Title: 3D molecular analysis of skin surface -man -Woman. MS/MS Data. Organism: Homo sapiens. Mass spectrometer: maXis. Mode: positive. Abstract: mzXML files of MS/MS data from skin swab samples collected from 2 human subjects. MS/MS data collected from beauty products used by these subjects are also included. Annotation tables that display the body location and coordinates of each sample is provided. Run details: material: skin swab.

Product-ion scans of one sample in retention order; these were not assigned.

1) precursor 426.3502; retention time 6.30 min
{"mzs": [426.356, 424.231, 424.145, 410.717, 376.907, 367.141, 359.142, 357.156, 356.164, 355.083, 352.119, 350.880, 323.317, 322.306, 318.277, 309.304, 307.843, 307.145, 295.016, 281.146, 261.109, 220.937, 193.102, 155.972, 137.059],
 "intensities": [100, 32, 35, 21, 5, 30, 35, 67, 59, 16, 48, 40, 35, 74, 38, 39, 10, 31, 36, 41, 23, 37, 41, 5, 53]}

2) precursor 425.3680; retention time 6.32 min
{"mzs": [425.372, 423.244, 420.182, 406.237, 405.166, 383.146, 374.993, 359.738, 359.338, 357.144, 356.157, 355.249, 355.158, 353.248, 351.138, 343.180, 324.305, 324.138, 323.844, 323.692, 323.316, 322.310, 322.117, 320.230, 315.203, 308.291, 286.081, 271.240, 249.968, 243.089, 107.082, 95.090],
 "intensities": [76, 14, 12, 15, 8, 11, 12, 3, 14, 31, 9, 5, 6, 9, 12, 12, 18, 3, 6, 4, 29, 100, 10, 12, 15, 10, 17, 12, 7, 17, 13, 14]}

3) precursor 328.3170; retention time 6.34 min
{"mzs": [321.249, 315.708, 314.998, 313.685, 312.991, 312.910, 312.329, 312.305, 312.122, 311.322, 310.311, 310.103, 299.212, 293.276, 292.292, 288.243, 287.203, 286.283, 281.307, 280.893, 280.299, 280.100, 275.264, 268.265, 267.184, 251.714, 245.900, 243.111, 239.238, 205.230, 199.890, 153.146, 149.135, 121.104, 112.111, 109.097],
 "intensities": [6, 4, 4, 6, 5, 6, 6, 5, 3, 16, 100, 8, 9, 6, 9, 11, 7, 5, 9, 6, 16, 4, 4, 7, 7, 7, 6, 5, 7, 9, 8, 9, 7, 8, 6, 7]}

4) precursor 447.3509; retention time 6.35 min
{"mzs": [447.348, 445.371, 445.287, 445.140, 444.359, 432.793, 431.332, 417.148, 405.254, 405.142, 403.126, 393.280, 389.350, 378.188, 370.183, 365.138, 348.153, 344.298, 339.015, 331.153, 327.270, 322.721, 304.177, 303.167, 299.243, 261.106, 240.959, 235.131, 235.106, 188.987, 173.023, 168.061, 118.935, 91.128],
 "intensities": [34, 17, 51, 32, 23, 38, 18, 26, 18, 20, 26, 20, 15, 9, 45, 100, 32, 23, 24, 27, 20, 26, 32, 28, 27, 38, 13, 27, 12, 24, 43, 26, 5, 11]}

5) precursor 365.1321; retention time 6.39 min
{"mzs": [365.137, 363.208, 347.210, 325.142, 325.081, 300.870, 299.154, 298.847, 298.692, 279.946, 244.021, 228.958, 227.956, 226.947, 208.071, 206.069, 190.833, 181.846, 136.043],
 "intensities": [100, 7, 4, 8, 6, 6, 7, 5, 7, 7, 3, 8, 9, 8, 8, 9, 3, 10, 11]}

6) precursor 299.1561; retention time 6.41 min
{"mzs": [278.918, 275.257, 263.155, 259.253, 258.238, 257.251, 193.083, 171.023, 145.106, 137.132, 132.109, 103.075],
 "intensities": [85, 67, 38, 55, 91, 80, 100, 62, 91, 65, 91, 64]}

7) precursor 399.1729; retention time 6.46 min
{"mzs": [399.178, 397.312, 397.260, 382.418, 380.032, 376.158, 364.214, 364.165, 358.154, 357.149, 354.161, 342.358, 341.272, 330.671, 330.034, 319.286, 319.215, 318.831, 296.282, 286.266, 283.257, 221.067, 142.942, 117.088],
 "intensities": [100, 26, 35, 38, 19, 34, 14, 23, 20, 9, 23, 38, 14, 24, 40, 37, 34, 12, 28, 24, 80, 26, 34, 33]}

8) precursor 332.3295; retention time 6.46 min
{"mzs": [332.332, 330.335, 314.327, 313.322, 312.321, 294.333, 228.196, 225.974, 185.932, 157.881, 155.090, 143.101, 91.092],
 "intensities": [38, 29, 50, 21, 100, 46, 25, 28, 3, 11, 31, 28, 24]}

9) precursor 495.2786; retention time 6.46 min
{"mzs": [495.282, 493.375, 493.313, 493.266, 493.220, 492.836, 492.312, 484.783, 484.283, 475.240, 471.228, 459.387, 451.770, 451.195, 436.847, 431.303, 430.923, 429.239, 410.153, 410.089, 397.229, 393.228, 382.305, 365.138, 362.927, 329.217, 308.059, 288.922, 251.206, 226.950, 215.094, 207.102, 201.088, 175.092, 173.060, 159.109],
 "intensities": [100, 12, 12, 9, 13, 13, 11, 9, 12, 13, 11, 11, 15, 12, 11, 12, 10, 17, 13, 9, 14, 13, 10, 12, 13, 9, 9, 10, 13, 14, 11, 13, 12, 9, 13, 14]}

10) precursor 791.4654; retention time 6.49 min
{"mzs": [791.472, 789.325, 787.525, 783.782, 782.222, 778.320, 767.380, 726.280, 680.176, 632.162, 607.991, 604.116, 550.917, 503.269, 481.331, 449.159, 448.265, 433.260, 410.274, 401.169, 400.189, 399.171, 373.164, 357.913, 339.241, 301.824, 271.892, 264.927, 230.284, 200.155, 175.108],
 "intensities": [100, 13, 14, 7, 4, 5, 15, 9, 12, 14, 10, 9, 12, 12, 9, 9, 11, 11, 11, 10, 7, 6, 6, 6, 15, 4, 12, 10, 10, 11, 12]}

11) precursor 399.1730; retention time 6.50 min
{"mzs": [399.175, 397.351, 396.903, 393.176, 379.310, 375.251, 372.883, 369.058, 359.115, 358.143, 351.865, 337.791, 330.888, 320.211, 319.311, 300.887, 296.291, 280.912, 252.206, 207.099, 151.093, 147.119, 116.052, 94.888],
 "intensities": [100, 11, 10, 6, 10, 5, 9, 7, 8, 7, 3, 10, 7, 4, 11, 6, 8, 6, 8, 11, 9, 8, 9, 8]}

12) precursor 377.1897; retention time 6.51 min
{"mzs": [375.239, 360.969, 354.907, 348.182, 331.210, 313.075, 306.113, 299.959, 299.250, 298.249, 297.238, 279.849, 267.154, 250.944, 249.219, 233.059, 216.955, 186.030],
 "intensities": [7, 11, 11, 8, 8, 7, 6, 8, 12, 18, 100, 5, 11, 7, 17, 13, 9, 7]}

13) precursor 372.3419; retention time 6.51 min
{"mzs": [372.345, 370.297, 349.788, 329.203, 327.194, 305.170, 289.060, 286.188, 284.273, 283.260, 282.188, 268.258, 250.184, 246.111, 243.024, 227.061, 173.222, 107.967],
 "intensities": [100, 8, 11, 9, 10, 11, 3, 8, 11, 27, 8, 8, 11, 6, 8, 9, 2, 8]}

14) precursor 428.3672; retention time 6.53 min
{"mzs": [428.373, 426.369, 424.448, 409.251, 393.295, 391.249, 387.279, 385.222, 383.859, 383.318, 381.337, 373.780, 349.283, 333.202, 331.902, 319.137, 311.288, 311.218, 310.271, 309.275, 305.003, 296.910, 294.108, 290.928, 264.996, 243.164, 232.106, 181.047, 178.129, 153.015, 123.081, 120.105, 107.084, 93.977],
 "intensities": [100, 7, 4, 4, 4, 4, 4, 5, 4, 4, 4, 7, 4, 6, 3, 3, 5, 5, 6, 12, 4, 4, 4, 3, 5, 4, 4, 3, 6, 5, 6, 5, 6, 3]}

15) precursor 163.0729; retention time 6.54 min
{"mzs": [163.076, 122.083, 105.035, 91.050],
 "intensities": [61, 33, 100, 27]}

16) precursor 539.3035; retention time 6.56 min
{"mzs": [539.310, 537.642, 537.341, 537.223, 536.964, 536.824, 536.637, 536.286, 529.335, 528.321, 527.802, 515.741, 515.245, 514.950, 512.082, 511.492, 507.493, 503.926, 503.278, 498.484, 491.246, 489.496, 473.772, 473.269, 393.295, 375.186, 368.947, 317.206, 282.212, 227.206, 191.039, 172.884, 161.129],
 "intensities": [100, 11, 25, 6, 6, 17, 7, 8, 8, 8, 6, 7, 9, 6, 6, 9, 6, 6, 6, 5, 7, 6, 7, 6, 6, 6, 8, 8, 7, 7, 7, 7, 7]}

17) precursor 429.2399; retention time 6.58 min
{"mzs": [427.435, 427.365, 427.262, 427.229, 426.912, 426.238, 421.281, 418.758, 418.259, 411.303, 393.208, 390.919, 386.250, 374.978, 362.927, 342.767, 338.176, 330.002, 310.283, 309.283, 298.277, 240.166, 227.197, 217.081, 191.182, 158.959, 138.138, 137.057, 121.098, 120.099, 109.103],
 "intensities": [8, 8, 8, 12, 9, 13, 9, 10, 9, 10, 10, 10, 9, 8, 9, 10, 8, 10, 18, 100, 12, 12, 34, 13, 9, 8, 12, 11, 12, 9, 8]}

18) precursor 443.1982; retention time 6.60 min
{"mzs": [441.290, 441.258, 441.222, 436.120, 432.900, 424.448, 407.734, 407.228, 376.069, 363.246, 346.680, 344.889, 336.330, 327.101, 323.218, 315.139, 275.198, 240.255, 228.204, 227.204, 208.209, 177.049, 146.165, 142.941, 127.072, 113.019, 109.105],
 "intensities": [60, 75, 40, 44, 55, 28, 100, 57, 38, 73, 31, 61, 30, 49, 59, 40, 50, 69, 45, 83, 38, 48, 53, 45, 39, 69, 35]}

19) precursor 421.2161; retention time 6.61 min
{"mzs": [418.385, 385.839, 385.723, 385.214, 354.862, 354.184, 352.908, 348.744, 343.275, 342.269, 341.267, 341.052, 337.112, 328.135, 320.989, 320.301, 311.155, 311.127, 294.309, 288.919, 285.179, 272.868, 271.155, 264.122, 249.310, 248.754, 227.205, 226.887, 221.262, 221.126, 216.923, 152.855, 128.026],
 "intensities": [8, 2, 17, 11, 8, 10, 9, 7, 22, 31, 100, 5, 11, 15, 12, 14, 9, 3, 10, 12, 11, 2, 10, 8, 5, 9, 19, 8, 4, 5, 8, 5, 11]}

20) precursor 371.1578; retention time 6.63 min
{"mzs": [371.162, 369.299, 369.264, 369.163, 367.423, 356.345, 348.201, 346.217, 336.330, 333.144, 328.301, 322.266, 311.201, 292.216, 284.262, 283.260, 213.972, 212.008, 138.040],
 "intensities": [100, 11, 13, 16, 10, 13, 14, 6, 15, 12, 6, 17, 11, 6, 11, 23, 11, 4, 11]}

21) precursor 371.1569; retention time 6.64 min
{"mzs": [371.161, 369.348, 369.283, 365.305, 351.126, 346.217, 341.224, 335.301, 331.083, 329.246, 329.192, 328.744, 328.207, 317.283, 283.259, 273.148, 268.258, 266.998, 255.161, 255.123, 226.222, 225.226, 220.115, 208.059, 184.788, 93.915, 92.111],
 "intensities": [100, 13, 18, 6, 4, 9, 14, 22, 10, 10, 25, 9, 11, 11, 4, 13, 14, 13, 5, 22, 5, 13, 3, 14, 11, 13, 10]}

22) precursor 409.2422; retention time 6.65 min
{"mzs": [409.246, 407.230, 407.135, 406.216, 392.328, 392.277, 382.916, 371.332, 371.166, 364.324, 340.159, 333.300, 329.835, 295.170, 293.337, 272.188, 272.063, 263.252, 228.198, 227.215, 227.203, 227.196, 226.944, 225.095, 174.067, 148.061, 130.044, 123.114],
 "intensities": [100, 21, 6, 12, 8, 6, 8, 6, 32, 8, 9, 8, 9, 6, 7, 7, 7, 10, 6, 9, 7, 7, 6, 10, 8, 9, 9, 6]}

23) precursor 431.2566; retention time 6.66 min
{"mzs": [431.259, 429.743, 429.380, 429.236, 429.117, 428.760, 428.711, 428.375, 427.751, 420.500, 415.223, 413.294, 401.716, 388.216, 385.151, 364.871, 345.214, 321.238, 311.306, 311.278, 310.284, 309.275, 308.930, 297.266, 236.944, 227.203, 226.947, 177.115, 175.147, 165.063, 163.111],
 "intensities": [100, 33, 43, 23, 9, 12, 11, 51, 9, 12, 10, 11, 12, 10, 9, 8, 13, 13, 9, 8, 20, 31, 8, 11, 10, 17, 11, 10, 11, 13, 8]}

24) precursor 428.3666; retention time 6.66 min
{"mzs": [428.373, 426.299, 426.155, 415.264, 411.323, 385.186, 369.899, 367.240, 351.137, 351.111, 319.041, 311.022, 310.320, 310.293, 309.318, 309.278, 308.825, 295.187, 266.244, 245.250, 227.200, 226.955, 225.181, 223.099, 158.991, 155.016, 137.129, 121.102, 115.049, 111.037],
 "intensities": [100, 10, 6, 12, 14, 12, 11, 10, 7, 10, 7, 6, 11, 26, 11, 13, 6, 12, 6, 7, 11, 10, 14, 6, 10, 8, 11, 12, 14, 9]}

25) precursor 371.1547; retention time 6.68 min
{"mzs": [369.298, 369.259, 369.207, 369.169, 357.081, 351.141, 330.985, 327.190, 284.124, 283.252, 270.764, 269.133, 232.112, 228.966, 228.217, 162.925, 155.105, 148.058, 119.071],
 "intensities": [45, 48, 46, 100, 15, 45, 57, 26, 15, 44, 25, 49, 31, 71, 38, 30, 50, 32, 69]}

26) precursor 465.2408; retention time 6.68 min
{"mzs": [463.307, 463.264, 462.198, 459.502, 458.154, 444.145, 442.180, 442.100, 428.859, 428.299, 428.105, 427.138, 423.124, 422.138, 401.159, 391.324, 387.318, 387.134, 386.295, 385.291, 365.137, 349.368, 346.280, 339.146, 301.143, 271.145, 265.018, 254.973, 222.968, 209.014, 208.102, 187.144, 163.100, 155.070, 120.033],
 "intensities": [20, 34, 9, 14, 17, 23, 24, 10, 30, 7, 6, 9, 17, 20, 20, 24, 22, 27, 95, 100, 28, 23, 19, 16, 22, 32, 26, 28, 19, 24, 32, 27, 22, 28, 3]}

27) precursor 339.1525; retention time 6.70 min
{"mzs": [337.192, 337.105, 336.972, 301.139, 294.036, 276.705, 253.932, 243.949, 238.088, 143.940, 142.935],
 "intensities": [15, 100, 9, 18, 5, 21, 28, 18, 21, 17, 15]}

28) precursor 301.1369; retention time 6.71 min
{"mzs": [301.139, 299.274, 299.196, 299.157, 298.930, 295.916, 286.306, 263.165, 258.257, 258.174, 254.252, 239.133, 184.975, 149.145, 103.953],
 "intensities": [100, 7, 7, 8, 6, 3, 7, 9, 3, 8, 7, 11, 8, 4, 8]}

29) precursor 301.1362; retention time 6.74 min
{"mzs": [299.191, 285.024, 220.144, 217.116, 216.934, 126.893, 111.074],
 "intensities": [72, 81, 100, 86, 84, 100, 100]}

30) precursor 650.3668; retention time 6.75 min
{"mzs": [647.902, 647.391, 647.152, 646.485, 639.383, 635.339, 633.819, 633.258, 631.061, 630.411, 629.318, 609.396, 603.338, 601.291, 505.274, 473.360, 463.225, 456.294, 449.357, 437.375, 382.834, 371.150, 366.142, 360.950, 355.106, 353.169, 339.172, 338.102, 337.111, 279.057, 264.930, 255.233, 199.117, 157.089, 142.937, 110.099],
 "intensities": [75, 66, 46, 56, 93, 56, 54, 49, 49, 61, 58, 66, 75, 51, 55, 48, 48, 62, 55, 63, 46, 59, 54, 52, 61, 63, 63, 68, 55, 75, 51, 100, 59, 75, 52, 68]}

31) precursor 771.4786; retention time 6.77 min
{"mzs": [771.475, 769.737, 769.456, 768.920, 768.440, 755.879, 738.924, 738.424, 734.899, 723.274, 707.358, 705.464, 702.222, 686.354, 685.351, 640.300, 638.167, 602.381, 589.809, 575.297, 566.906, 507.278, 498.876, 450.768, 449.352, 446.270, 397.201, 371.160, 333.274, 322.788, 313.202, 250.175, 221.917, 157.097, 141.885, 136.943],
 "intensities": [100, 76, 47, 59, 66, 38, 47, 76, 43, 38, 46, 57, 39, 43, 73, 67, 43, 70, 75, 43, 57, 46, 49, 41, 47, 44, 51, 42, 53, 85, 68, 48, 47, 52, 38, 42]}

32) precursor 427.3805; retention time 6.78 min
{"mzs": [427.386, 425.288, 423.309, 421.121, 398.177, 383.403, 371.160, 367.396, 360.985, 349.361, 331.188, 326.354, 326.331, 326.241, 325.386, 325.328, 324.397, 324.324, 323.747, 322.288, 314.838, 310.313, 308.150, 300.709, 274.769, 252.918, 226.946, 207.070, 178.052, 158.971, 139.999, 95.007],
 "intensities": [66, 7, 4, 5, 5, 4, 6, 6, 5, 5, 5, 7, 8, 3, 7, 29, 5, 100, 6, 7, 4, 7, 5, 4, 7, 4, 8, 7, 4, 7, 6, 5]}

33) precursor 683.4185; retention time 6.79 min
{"mzs": [681.371, 680.901, 680.379, 658.918, 650.388, 649.413, 648.232, 645.382, 624.037, 619.327, 598.314, 597.341, 597.304, 597.151, 503.555, 499.370, 424.838, 419.229, 366.150, 353.207, 347.262, 334.857, 331.217, 331.165, 318.171, 303.146, 292.901, 288.192, 288.148, 287.141, 259.116, 244.114, 209.152, 201.074, 195.110, 142.942],
 "intensities": [67, 62, 78, 62, 89, 62, 78, 67, 84, 73, 64, 65, 80, 75, 69, 78, 78, 87, 73, 82, 65, 65, 60, 67, 84, 64, 95, 58, 65, 69, 76, 73, 80, 95, 84, 100]}

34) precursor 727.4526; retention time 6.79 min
{"mzs": [727.459, 724.908, 724.404, 717.633, 709.429, 695.902, 694.894, 694.404, 693.405, 690.441, 672.057, 663.344, 662.407, 655.341, 641.352, 601.160, 594.148, 575.287, 539.763, 537.255, 507.265, 498.299, 464.254, 396.348, 385.186, 375.213, 332.171, 316.185, 309.220, 291.162, 286.714, 232.085, 215.092, 171.060, 135.051, 132.987],
 "intensities": [100, 31, 30, 25, 20, 29, 24, 42, 17, 20, 17, 38, 29, 20, 37, 19, 17, 31, 29, 19, 21, 18, 19, 19, 21, 22, 24, 20, 22, 18, 20, 19, 42, 25, 23, 22]}

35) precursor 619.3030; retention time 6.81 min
{"mzs": [619.311, 617.026, 615.958, 609.298, 583.316, 573.327, 561.385, 539.422, 539.356, 532.274, 519.168, 516.387, 515.347, 500.360, 499.360, 491.290, 481.038, 473.117, 472.784, 431.344, 390.281, 337.108, 329.217, 310.138, 302.367, 291.233, 279.111, 265.102, 241.091, 233.075, 196.067, 193.047, 167.108, 142.937, 131.004, 102.089],
 "intensities": [100, 25, 37, 28, 34, 17, 21, 20, 18, 19, 18, 19, 17, 34, 23, 24, 21, 19, 24, 27, 25, 20, 26, 21, 18, 25, 20, 26, 20, 18, 21, 20, 22, 18, 30, 18]}

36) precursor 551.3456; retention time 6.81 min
{"mzs": [551.353, 549.330, 548.323, 534.278, 529.995, 519.835, 511.131, 509.980, 509.324, 508.799, 505.768, 501.346, 477.018, 473.343, 469.216, 466.293, 466.259, 465.241, 463.050, 455.814, 428.266, 402.015, 359.319, 346.869, 341.198, 338.099, 337.181, 233.038, 229.123, 140.919, 106.915],
 "intensities": [100, 15, 15, 10, 20, 21, 16, 18, 14, 5, 9, 8, 10, 29, 14, 11, 9, 17, 14, 16, 16, 7, 13, 24, 17, 26, 19, 15, 19, 25, 10]}

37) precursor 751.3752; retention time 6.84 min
{"mzs": [749.419, 732.165, 717.915, 697.246, 686.681, 671.482, 647.411, 644.720, 633.429, 632.429, 631.437, 624.375, 619.332, 576.266, 535.107, 531.306, 502.899, 494.711, 481.912, 475.576, 453.782, 452.413, 451.292, 407.272, 375.205, 365.141, 336.940, 331.170, 296.217, 291.295, 251.117, 239.099, 239.078, 227.190, 222.917, 135.005],
 "intensities": [31, 29, 26, 20, 34, 21, 22, 23, 29, 22, 100, 33, 25, 20, 22, 22, 28, 23, 23, 20, 23, 24, 33, 29, 37, 50, 41, 37, 36, 18, 30, 36, 21, 33, 24, 37]}

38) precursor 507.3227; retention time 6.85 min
{"mzs": [507.329, 505.469, 505.349, 505.288, 504.954, 504.435, 493.354, 485.791, 482.222, 475.046, 474.287, 468.760, 453.345, 444.137, 442.280, 437.180, 437.089, 426.209, 422.924, 421.225, 313.974, 309.279, 304.052, 276.153, 274.719, 259.125, 216.926, 208.131, 202.057, 188.104, 176.116, 166.093, 148.123, 127.036, 124.148, 109.099],
 "intensities": [100, 12, 7, 9, 7, 5, 6, 6, 6, 5, 6, 6, 5, 6, 5, 5, 5, 5, 5, 6, 5, 6, 6, 7, 6, 6, 5, 8, 7, 8, 5, 6, 5, 5, 7, 7]}

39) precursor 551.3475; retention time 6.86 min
{"mzs": [551.348, 549.341, 548.803, 548.417, 545.345, 543.408, 528.319, 527.994, 526.989, 513.826, 507.345, 493.998, 487.104, 480.275, 477.409, 473.339, 472.906, 465.254, 401.835, 393.299, 391.289, 388.863, 382.737, 362.939, 295.759, 288.925, 287.136, 265.255, 246.121, 230.904, 218.079, 200.090, 199.097, 156.076, 142.056],
 "intensities": [100, 26, 9, 11, 18, 4, 7, 9, 12, 16, 16, 4, 9, 9, 12, 12, 9, 11, 12, 15, 18, 7, 7, 14, 15, 13, 5, 12, 12, 11, 16, 12, 14, 18, 15]}

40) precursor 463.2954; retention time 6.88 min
{"mzs": [463.301, 461.390, 461.330, 460.787, 460.277, 459.938, 456.435, 440.232, 430.242, 427.723, 425.840, 424.250, 411.077, 396.884, 395.183, 385.296, 385.257, 385.183, 373.226, 363.170, 353.761, 351.395, 337.112, 332.287, 323.278, 311.236, 239.164, 227.208, 199.117, 132.987, 127.034],
 "intensities": [100, 5, 9, 6, 11, 5, 6, 6, 6, 5, 5, 10, 6, 9, 8, 7, 8, 4, 7, 8, 5, 10, 7, 7, 7, 8, 6, 6, 8, 8, 7]}
